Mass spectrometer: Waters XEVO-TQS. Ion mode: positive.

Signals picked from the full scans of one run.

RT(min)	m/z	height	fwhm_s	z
0.08	210.013	4.1e6	10	-
0.10	111.317	5.7e6	7	-
0.10	102.164	4.8e6	11	-
0.13	133.783	4.8e6	14	-
0.13	170.074	4.4e6	8	-
0.15	135.703	6.1e6	5	-
0.15	136.023	5.2e6	10	-
0.15	136.215	4.6e6	4	-
0.15	147.864	4.1e6	7	-
0.17	135.575	6.7e6	4	-
0.17	135.831	6.7e6	6	-
0.17	135.895	6.6e6	5	-
0.17	135.639	5.8e6	5	-
0.17	136.087	5.6e6	7	-
0.17	135.767	5.6e6	8	-
0.17	135.959	5.4e6	6	-
0.17	136.151	5.0e6	4	-
0.18	60.369	4.8e6	35	-
0.18	117.845	4.3e6	26	-
0.22	194.204	4.3e6	12	-
0.23	161.305	5.0e6	17	-
0.23	88.019	4.2e6	17	-
0.25	142.935	5.3e6	26	-
0.27	219.038	5.3e6	9	-
0.27	190.875	4.7e6	38	-
0.28	128.086	5.2e6	8	-
0.32	154.584	4.6e6	11	-
0.33	300.836	5.2e6	41	-
0.33	99.220	5.1e6	27	-
0.33	61.201	4.7e6	8	-
0.35	158.297	6.0e6	34	-
0.35	98.132	4.8e6	40	-
0.37	147.992	4.2e6	9	-
0.42	199.516	4.9e6	31	-
0.42	238.943	4.1e6	11	-
0.43	118.037	4.9e6	22	-
0.43	301.092	4.9e6	25	-
0.43	117.973	4.5e6	33	-
0.43	117.909	4.2e6	6	-
0.47	147.800	5.0e6	7	-
0.48	300.452	5.3e6	11	-
0.48	144.920	4.5e6	16	-
0.52	142.103	6.3e6	24	-
0.52	142.807	4.9e6	29	-
0.52	193.371	4.6e6	31	-
0.52	140.951	4.6e6	7	-
0.52	239.071	4.3e6	10	-
0.53	190.939	5.1e6	13	-
0.53	97.620	4.7e6	25	-
0.53	301.156	4.2e6	41	-
0.53	61.009	4.1e6	9	-
0.55	102.036	4.5e6	8	-
0.57	101.972	4.8e6	9	-
0.57	117.717	4.3e6	12	-
0.58	193.564	5.4e6	17	-
0.58	191.131	4.4e6	24	-
0.60	193.755	5.7e6	41	-
0.60	118.037	5.4e6	8	-
0.60	198.620	4.7e6	5	-
0.60	145.112	4.7e6	11	-
0.60	190.619	4.1e6	25	-
0.62	194.076	6.9e6	31	-
0.62	59.281	5.8e6	28	-
0.62	124.118	5.2e6	44	-
0.62	209.949	4.7e6	9	-
0.62	199.196	4.7e6	15	-
0.62	156.761	4.3e6	8	-
0.64	194.140	6.8e6	21	-
0.64	191.067	5.0e6	16	-
0.64	144.856	4.8e6	8	-
0.65	123.926	5.7e6	41	-
0.65	194.204	5.3e6	15	-
0.65	193.628	4.8e6	16	-
0.65	121.366	4.2e6	5	-
0.65	191.259	4.1e6	7	-
0.67	199.132	4.4e6	24	-
0.69	194.268	6.0e6	11	-
0.69	95.380	4.6e6	19	-
0.69	210.141	4.4e6	12	-
0.69	282.723	4.4e6	8	-
0.69	143.063	4.2e6	23	-
0.70	110.485	5.7e6	87	-
0.70	209.821	5.5e6	18	-
0.70	123.606	5.4e6	16	-
0.70	199.004	5.1e6	18	-
0.70	124.246	4.8e6	19	-
0.70	209.885	4.7e6	26	-
0.72	111.317	6.0e6	81	-
0.72	300.900	5.1e6	9	-
0.72	200.220	5.0e6	21	-
0.72	300.516	4.6e6	8	-
0.72	210.205	4.4e6	8	-
0.72	183.451	4.2e6	6	-
0.74	199.644	5.2e6	5	-
0.74	199.580	5.2e6	11	-
0.74	210.013	5.2e6	21	-
0.74	123.990	4.9e6	22	-
0.75	97.876	6.3e6	45	-
0.75	97.748	6.2e6	67	-
0.75	198.940	5.8e6	28	-
0.75	191.003	4.5e6	15	-
0.75	181.787	4.3e6	8	-
0.77	128.278	6.3e6	22	-
0.77	198.812	5.5e6	21	-
0.77	193.499	4.7e6	14	-
0.77	142.871	4.4e6	12	-
0.79	127.574	5.9e6	82	-
0.79	520.246	5.3e6	26	-
0.79	128.342	4.9e6	10	-
0.79	183.067	4.8e6	25	-
0.79	226.526	4.7e6	38	-
0.79	125.014	4.6e6	19	-
0.79	157.017	4.3e6	7	-
0.79	176.858	4.2e6	8	-
0.80	299.940	5.1e6	8	-
0.80	300.964	4.1e6	9	-
0.80	180.058	4.1e6	15	-
0.82	169.882	1.0e7	33	-
0.82	283.043	7.9e6	29	-
0.82	282.851	7.4e6	25	-
0.82	173.018	7.3e6	50	-
0.82	343.848	6.5e6	33	-
0.82	476.082	6.2e6	31	-
0.82	238.879	5.8e6	4	-
0.82	172.698	5.8e6	33	-
0.82	300.068	4.9e6	7	-
0.82	149.144	4.9e6	16	-
0.82	432.047	4.8e6	23	-
0.82	156.697	4.8e6	10	-
0.82	310.885	4.7e6	21	-
0.82	158.297	4.6e6	7	-
0.82	144.600	4.3e6	11	-
0.82	238.943	4.3e6	14	-
0.82	142.743	4.1e6	9	-
0.84	283.107	1.3e7	11	-
0.84	282.787	8.7e6	17	-
0.84	226.782	8.5e6	46	-
0.84	282.659	8.4e6	10	-
0.84	283.171	8.3e6	14	-
0.84	227.102	8.2e6	35	-
0.84	282.723	8.1e6	14	-
0.84	282.979	8.1e6	11	-
0.84	184.219	8.0e6	84	-
0.84	127.702	7.7e6	77	-
0.84	282.915	7.7e6	19	-
0.84	226.718	7.5e6	67	-
0.84	452.592	7.4e6	25	-
0.84	226.654	7.2e6	53	-
0.84	282.595	6.8e6	26	-
0.84	387.947	6.7e6	16	-
0.84	172.762	6.7e6	42	-
0.84	519.990	6.2e6	22	-
0.84	432.239	6.1e6	26	-
0.84	475.954	6.1e6	21	-
0.84	173.082	6.1e6	49	-
0.84	387.883	6.0e6	24	-
0.84	432.303	5.8e6	13	-
0.84	388.203	5.8e6	13	-
0.84	282.531	5.7e6	8	-
0.84	173.402	5.3e6	5	-
0.84	343.656	4.6e6	13	-
0.84	238.751	4.4e6	6	-
0.84	172.570	4.3e6	15	-
0.84	299.748	4.2e6	6	-
0.85	227.230	1.0e7	35	-
0.85	169.690	9.0e6	32	-
0.85	170.330	8.2e6	30	-
0.85	169.562	8.0e6	38	-
0.85	227.166	7.9e6	49	-
0.85	172.826	6.8e6	35	-
0.85	173.146	6.7e6	50	-
0.85	476.210	6.5e6	16	-
0.85	169.498	6.3e6	41	-
0.85	283.235	6.3e6	10	-
0.85	157.081	5.9e6	5	-
0.85	343.784	5.8e6	16	-
0.85	563.769	5.7e6	11	-
0.85	300.004	5.6e6	6	-
0.85	475.890	5.5e6	17	-
0.85	156.569	5.4e6	26	-
0.85	181.851	5.3e6	25	-
0.85	344.168	5.3e6	19	-
0.85	344.104	5.2e6	17	-
0.85	343.719	5.1e6	18	-
0.85	310.821	4.8e6	24	-
0.85	344.296	4.8e6	9	-
0.85	183.003	4.7e6	31	-
0.85	144.792	4.2e6	17	-
0.85	225.630	4.1e6	6	-
0.87	181.082	1.5e7	48	-
0.87	164.697	1.4e7	45	-
0.87	164.505	9.9e6	77	-
0.87	388.011	7.1e6	22	-
0.87	165.273	6.8e6	82	-
0.87	172.954	6.6e6	39	-
0.87	387.691	6.1e6	9	-
0.87	343.911	5.9e6	25	-
0.87	182.171	5.8e6	32	-
0.87	173.210	5.6e6	46	-
0.87	387.755	5.5e6	12	-
0.87	520.182	5.4e6	23	-
0.87	431.599	5.2e6	11	-
0.87	225.822	5.0e6	9	-
0.87	124.758	5.0e6	32	-
0.87	167.001	4.9e6	7	-
0.87	387.627	4.4e6	10	-
0.87	198.556	4.1e6	21	-
0.89	453.104	1.1e7	28	-
0.89	453.232	1.0e7	29	-
0.89	170.074	1.0e7	35	-
0.89	452.912	1.0e7	32	-
0.89	165.209	9.6e6	75	-
0.89	127.830	7.7e6	48	-
0.89	431.919	7.1e6	24	-
0.89	431.983	7.0e6	24	-
0.89	58.513	6.8e6	89	-
0.89	564.025	6.8e6	19	-
0.89	432.175	6.7e6	27	-
0.89	519.862	6.5e6	17	-
0.89	431.791	5.9e6	23	-
0.89	564.153	5.9e6	20	-
0.89	432.111	5.6e6	16	-
0.89	563.961	5.5e6	16	-
0.89	388.267	5.4e6	13	-
0.89	564.089	5.3e6	17	-
0.89	182.747	5.2e6	14	-
0.89	311.013	5.2e6	20	-
0.89	563.897	5.1e6	18	-
0.89	475.634	5.0e6	10	-
0.89	311.141	4.5e6	11	-
0.89	125.142	4.4e6	12	-
0.90	169.946	1.1e7	30	-
0.90	164.633	1.1e7	67	-
0.90	169.754	9.6e6	37	-
0.90	475.762	7.9e6	18	-
0.90	476.146	7.1e6	11	-
0.90	128.214	6.9e6	94	-
0.90	520.054	6.4e6	19	-
0.90	564.217	6.3e6	15	-
0.90	388.075	6.3e6	28	-
0.90	519.926	6.3e6	15	-
0.90	475.826	5.8e6	25	-
0.90	475.698	5.4e6	16	-
0.90	388.139	5.2e6	17	-
0.90	123.990	5.2e6	9	-
0.90	181.915	5.0e6	24	-
0.90	183.131	4.9e6	19	-
0.90	123.670	4.7e6	17	-
0.90	564.281	4.6e6	13	-
0.90	387.819	4.6e6	23	-
0.90	142.679	4.4e6	8	-
0.92	165.017	1.4e7	48	-
0.92	169.818	9.6e6	34	-
0.92	520.118	7.4e6	19	-
0.92	128.086	7.3e6	46	-
0.92	476.018	6.0e6	24	-
0.92	156.633	5.9e6	26	-
0.92	519.798	5.3e6	28	-
0.92	170.394	5.0e6	13	-
0.94	164.825	1.3e7	73	-
0.94	170.010	1.2e7	38	-
0.94	453.360	1.2e7	13	-
0.94	180.506	1.1e7	50	-
0.94	453.168	9.7e6	33	-
0.94	173.274	6.3e6	48	-
0.94	519.734	5.9e6	9	-
0.94	193.755	5.5e6	16	-
0.94	431.727	5.5e6	12	-
0.94	453.552	5.4e6	25	-
0.94	388.331	5.2e6	22	-
0.94	181.787	5.1e6	17	-
0.94	182.939	4.7e6	27	-
0.94	310.757	4.1e6	19	-
0.95	169.626	1.3e7	28	-
0.95	170.138	1.0e7	32	-
0.95	226.974	9.7e6	38	-
0.95	170.202	9.6e6	33	-
0.95	173.338	7.2e6	30	-
0.95	172.890	6.4e6	46	-
0.95	165.337	5.8e6	29	-
0.95	172.634	5.7e6	33	-
0.95	198.940	5.6e6	70	-
0.95	199.132	5.5e6	52	-
0.95	343.976	5.5e6	15	-
0.95	157.017	5.5e6	21	-
0.95	167.065	5.3e6	13	-
0.95	199.068	5.1e6	34	-
0.95	156.761	5.1e6	12	-
0.95	123.606	4.6e6	8	-
0.95	225.758	4.5e6	11	-
0.95	166.809	4.2e6	4	-
0.97	164.889	1.3e7	71	-
0.97	164.441	9.4e6	62	-
0.97	227.038	9.4e6	49	-
0.97	170.266	9.1e6	29	-
0.97	226.846	8.6e6	41	-
0.97	227.294	7.9e6	49	-
0.97	98.068	6.2e6	81	-
0.97	145.048	5.4e6	15	-
0.97	198.876	5.3e6	50	-
0.97	148.440	5.0e6	6	-
0.97	144.728	5.0e6	10	-
0.97	519.606	4.9e6	10	-
0.97	226.142	4.7e6	5	-
0.99	452.656	9.0e6	29	-
0.99	282.979	6.0e6	13	-
0.99	282.915	6.0e6	11	-
0.99	162.137	5.5e6	36	-
0.99	300.580	5.2e6	9	-
0.99	225.886	4.5e6	10	-
1.00	164.953	1.3e7	70	-
1.00	453.040	1.1e7	31	-
1.00	452.784	1.0e7	24	-
1.00	226.078	5.3e6	8	-
1.00	157.145	5.0e6	12	-
1.00	173.402	4.7e6	9	-
1.00	165.401	4.4e6	5	-
1.02	180.954	1.4e7	78	-
1.02	452.848	1.2e7	25	-
1.02	453.296	1.1e7	27	-
1.02	452.976	9.9e6	25	-
1.02	452.720	7.9e6	36	-
1.02	453.424	7.3e6	30	-
1.02	453.488	6.7e6	24	-
1.02	184.283	6.3e6	87	-
1.02	181.979	5.5e6	38	-
1.02	97.876	5.3e6	111	-
1.02	182.043	5.0e6	33	-
1.04	180.826	1.5e7	79	-
1.04	127.766	8.0e6	60	-
1.04	119.318	7.5e6	31	-
1.04	227.358	5.8e6	39	-
1.04	300.900	4.8e6	6	-
1.04	283.171	4.5e6	8	-
1.04	167.001	4.4e6	9	-
1.05	156.953	4.4e6	20	-
1.07	117.397	5.4e6	13	-
1.07	121.302	4.8e6	20	-
1.07	476.146	4.3e6	14	-
1.07	184.411	4.1e6	10	-
1.09	181.723	5.0e6	17	-
1.10	226.910	9.2e6	45	-
1.10	181.275	8.3e6	57	-
1.10	181.339	5.8e6	21	-
1.10	183.195	5.7e6	36	-
1.10	182.875	5.0e6	22	-
1.10	182.811	4.8e6	16	-
1.10	166.873	4.5e6	9	-
1.10	141.783	4.5e6	21	-
1.12	199.004	6.2e6	50	-
1.12	198.748	5.6e6	97	-
1.12	156.697	4.6e6	21	-
1.12	124.694	4.5e6	10	-
1.14	97.492	4.9e6	17	-
1.14	191.323	4.9e6	10	-
1.15	162.201	5.5e6	7	-
1.17	128.150	7.8e6	70	-
1.17	226.590	6.3e6	64	-
1.19	127.638	8.0e6	68	-
1.19	199.196	5.3e6	21	-
1.19	128.342	4.8e6	28	-
1.19	141.015	4.2e6	17	-
1.19	124.822	4.1e6	8	-
1.20	343.976	5.6e6	7	-
1.20	343.911	4.9e6	5	-
1.20	127.510	4.7e6	21	-
1.20	125.782	4.4e6	11	-
1.20	165.977	4.3e6	6	-
1.20	156.633	4.1e6	14	-
1.22	344.040	7.1e6	27	-
1.22	166.809	4.8e6	11	-
1.22	343.784	4.7e6	6	-
1.22	344.104	4.4e6	13	-
1.22	344.168	4.0e6	6	-
1.24	98.196	4.9e6	58	-
1.24	167.065	4.4e6	8	-
1.24	141.527	4.2e6	19	-
1.25	198.812	6.0e6	93	-
1.25	98.132	5.6e6	74	-
1.27	183.451	4.8e6	30	-
1.27	124.118	4.4e6	20	-
1.27	172.698	4.1e6	6	-
1.27	140.759	4.1e6	17	-
1.29	199.580	5.1e6	26	-
1.29	300.772	4.9e6	18	-
1.29	165.337	4.7e6	20	-
1.29	123.990	4.4e6	13	-
1.29	123.542	4.3e6	11	-
1.29	199.516	4.2e6	10	-
1.30	127.894	7.3e6	69	-
1.30	96.276	6.5e6	41	-
1.30	114.901	4.1e6	10	-
1.32	164.569	1.0e7	76	-
1.32	116.437	5.0e6	23	-
1.32	98.580	4.5e6	21	-
1.32	199.388	4.3e6	6	-
1.34	162.329	4.4e6	6	-
1.35	96.660	6.1e6	18	-
1.35	300.964	4.8e6	37	-
1.35	147.800	4.5e6	14	-
